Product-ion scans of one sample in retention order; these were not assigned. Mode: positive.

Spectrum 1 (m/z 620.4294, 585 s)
major at m/z 620.430	540.006.
moderate at m/z 477.988	558.017	475.995	415.977	393.971	455.986	541.008.
minor at m/z 413.977	331.950	427.316	457.980	618.426	334.246	351.960	371.967	329.957	354.939	414.960	536.445	184.885	348.258	559.015	617.492	395.966	284.811	142.938.

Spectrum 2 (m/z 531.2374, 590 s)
major at m/z 529.224	531.237.
moderate at m/z 458.247	456.230	460.260	457.236.
minor at m/z 184.889	441.211	442.209	461.269	158.963	459.254	445.241	226.956	518.248	501.226.

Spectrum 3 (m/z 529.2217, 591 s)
major at m/z 529.225.
moderate at m/z 456.232	458.243	457.238	264.270	184.888.
minor at m/z 459.255	445.235	469.243	443.216	460.264	190.903	441.203	158.962	253.273	486.255	527.431	442.215	90.977	471.218	485.229.

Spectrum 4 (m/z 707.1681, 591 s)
major at m/z 707.168.
minor at m/z 184.075	357.070	285.013	299.063	284.821	336.930.

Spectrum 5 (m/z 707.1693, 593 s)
major at m/z 707.168.
moderate at m/z 184.073.
minor at m/z 357.076	373.098	356.074	648.414	705.538	200.951	355.069	342.773	359.031.

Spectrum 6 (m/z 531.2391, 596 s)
major at m/z 529.225	531.238.
moderate at m/z 456.230	458.246	441.207	459.252	460.265.
minor at m/z 184.889	457.237	80.947	242.848	90.976	442.215	501.237	226.954	443.221	270.276	158.965	123.042.

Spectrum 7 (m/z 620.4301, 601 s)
major at m/z 620.430	540.004.
moderate at m/z 477.988	558.014	393.972.
minor at m/z 475.994	413.978	455.987	158.966	289.945	415.972	331.954	541.008	334.244	618.413	184.888	562.485	351.959	617.564	226.952	264.275	284.815	291.941	415.318	476.999	125.991	269.939	216.926	290.934	292.922	618.499	416.978.

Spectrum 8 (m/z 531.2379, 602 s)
major at m/z 529.224	531.239.
moderate at m/z 456.230	184.892	158.964.
minor at m/z 460.256	457.242	458.238	442.216	242.846	80.950	529.373	459.248	518.229	200.954	461.265.

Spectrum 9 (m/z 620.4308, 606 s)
major at m/z 620.430.
moderate at m/z 540.004	477.991	558.014.
minor at m/z 393.969	413.977	475.994	455.987	331.954	351.958	415.969	478.989	541.004	90.977	216.920	158.965	536.438	267.944	80.948	457.979	411.986	206.968	618.415	248.981	284.818.

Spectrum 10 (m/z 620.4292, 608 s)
major at m/z 620.430.
moderate at m/z 540.005	477.994.
minor at m/z 455.991	558.018	475.997	393.971	415.973	413.977	348.258	618.412	351.963	541.013	331.956	395.968	80.948	289.944	244.845	457.981	617.569	334.241	226.949	287.949	184.889.

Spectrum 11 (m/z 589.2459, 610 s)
major at m/z 587.228	589.240.
moderate at m/z 557.218	483.211	511.212	529.224	558.217	484.231	527.204	485.237	543.239.
minor at m/z 544.242	545.249	546.259	513.228	587.546	512.219	482.212	487.245	469.325	184.887	216.923	530.230	561.253	514.239	226.951	500.210	455.227	284.814	190.899	242.846.

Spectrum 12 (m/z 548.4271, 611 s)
major at m/z 548.430.
minor at m/z 334.235	320.220	216.924	80.948	218.925	184.889	335.241.

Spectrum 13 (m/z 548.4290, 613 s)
major at m/z 548.429.
minor at m/z 334.232	82.944	158.964	90.978	216.923.

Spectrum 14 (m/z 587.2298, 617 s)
major at m/z 587.229.
moderate at m/z 511.209	90.977	543.236	513.219	158.965	544.241	80.949.
minor at m/z 527.211	216.923	485.237	483.216	481.200	484.219	585.472	529.219	510.206	528.215	482.217	502.227	512.214	457.241	264.263	555.211	132.987.

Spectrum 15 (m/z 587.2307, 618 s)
major at m/z 587.228.
moderate at m/z 216.921	527.212	511.213	543.230	484.224	483.214	485.237.
minor at m/z 80.948	544.249	529.215	284.818	158.964	585.437	512.210	545.261	501.225	226.951	184.891.

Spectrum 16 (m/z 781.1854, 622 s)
major at m/z 781.188.
moderate at m/z 216.923.
minor at m/z 299.064	226.948	285.009	355.074	357.064	371.100	361.030	301.059	206.895	647.568	218.924	300.063.

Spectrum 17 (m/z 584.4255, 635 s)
major at m/z 584.426	356.218.
moderate at m/z 216.923	357.221	511.209	543.244	158.962.
minor at m/z 106.050	484.225	184.887	90.976	581.288	176.069	226.948	82.944	483.210	482.210	358.216.

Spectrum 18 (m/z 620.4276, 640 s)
major at m/z 620.430.
moderate at m/z 540.011	477.990	226.952	216.922.
minor at m/z 158.965	393.972	558.022	618.510	413.976	475.996	541.013	90.976	617.590	618.578	218.920.

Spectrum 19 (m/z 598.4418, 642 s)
major at m/z 598.443	356.218.
moderate at m/z 226.952	158.965	357.220	90.977	200.952.
minor at m/z 370.236	270.977	595.369.

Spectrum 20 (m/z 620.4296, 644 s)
major at m/z 620.429.
moderate at m/z 540.007	216.921	226.951.
minor at m/z 477.995	158.965	218.922	558.027	90.972	393.972	455.988	80.949	618.466	541.005.

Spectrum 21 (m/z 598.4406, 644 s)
major at m/z 598.443	356.219.
moderate at m/z 226.951	158.963	357.220	90.977	200.954.
minor at m/z 580.436	145.982	358.225	157.100	370.232.

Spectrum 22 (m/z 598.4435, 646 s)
major at m/z 598.443	356.217.
moderate at m/z 226.952	357.219	158.964	90.976.
minor at m/z 200.950	370.234	294.939	287.194	216.924	144.002	323.158	342.199.

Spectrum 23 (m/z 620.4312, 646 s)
major at m/z 620.430.
moderate at m/z 216.923	540.004	226.951	90.978	158.964	477.987	475.996.
minor at m/z 393.970	455.995	558.022	618.376	218.917	478.656.

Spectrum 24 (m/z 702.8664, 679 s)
major at m/z 226.952	634.412	158.964.
moderate at m/z 635.446	635.415	362.922	164.921.
minor at m/z 294.937	430.910	142.939	90.975	636.421	637.429.

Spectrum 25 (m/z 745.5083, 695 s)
major at m/z 83.061.
moderate at m/z 226.952	84.065	686.443	685.442.
minor at m/z 158.964	743.591	164.920.

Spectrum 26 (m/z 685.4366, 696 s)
major at m/z 685.437.

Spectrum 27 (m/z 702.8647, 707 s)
major at m/z 226.951	634.413.
moderate at m/z 635.410	158.964	636.418	362.930	430.917.
minor at m/z 90.976	396.213	397.223	429.330.

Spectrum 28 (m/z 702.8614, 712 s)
major at m/z 226.951	634.408.
moderate at m/z 635.412	158.964	362.926	636.426.
minor at m/z 90.978	227.956	637.410	121.060.

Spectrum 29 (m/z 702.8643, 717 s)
major at m/z 226.951	634.412	158.966	635.413.
moderate at m/z 362.929	90.976	636.443.
minor at m/z 294.939	430.909	227.959	228.958	123.039	197.074	396.215.

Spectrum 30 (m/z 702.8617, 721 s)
major at m/z 226.951	634.408	158.965.
moderate at m/z 635.435	362.927	90.976	636.405.
minor at m/z 227.956	298.024	294.941	637.440	396.217	162.051.

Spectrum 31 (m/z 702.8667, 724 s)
major at m/z 226.951	634.410.
moderate at m/z 158.963	635.404	362.926.
minor at m/z 294.937	636.415	430.916	90.977	634.356.

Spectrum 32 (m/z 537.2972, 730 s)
major at m/z 282.280	283.285.
moderate at m/z 281.296	200.951	535.268	299.301	142.938	535.322	300.312.
minor at m/z 226.953	198.997	277.140.

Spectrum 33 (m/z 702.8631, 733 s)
major at m/z 226.952.
moderate at m/z 634.412	158.964	362.924	635.414.
minor at m/z 90.976	636.425	294.941	430.909	227.955.

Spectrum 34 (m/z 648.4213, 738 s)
major at m/z 648.424.
moderate at m/z 158.963	410.230	226.951.
minor at m/z 164.920	646.402	243.943	216.924	354.242	411.234	646.445	200.951	396.213	330.234	408.206	264.268.

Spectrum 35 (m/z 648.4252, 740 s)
major at m/z 648.423.
moderate at m/z 410.232.
minor at m/z 226.952	164.920	646.415	411.237	158.965	330.240	216.925	396.212	408.218	354.240	200.951	287.194	331.241	243.943	218.921.

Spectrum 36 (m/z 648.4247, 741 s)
major at m/z 648.425.
moderate at m/z 410.232.
minor at m/z 411.233	646.405	646.440	226.953	396.216	164.920	436.209	330.234	354.234	412.232	158.966	142.937	200.952	397.217.

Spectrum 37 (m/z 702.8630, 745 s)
major at m/z 226.952.
moderate at m/z 158.964	362.927.
minor at m/z 90.977	294.939	227.959	430.916.

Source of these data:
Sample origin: Kyphosus
MS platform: maXis
Study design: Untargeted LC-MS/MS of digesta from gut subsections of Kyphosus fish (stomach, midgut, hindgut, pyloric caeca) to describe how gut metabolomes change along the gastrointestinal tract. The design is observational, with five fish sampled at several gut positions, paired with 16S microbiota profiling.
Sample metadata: method: polar C18, ESI positive, DDA, maXis HD; gut section: hindgut; extract: 50% MeOH/H2O; material: gut digesta
Project: Fishgut Samples from Kona June 2019
Accession: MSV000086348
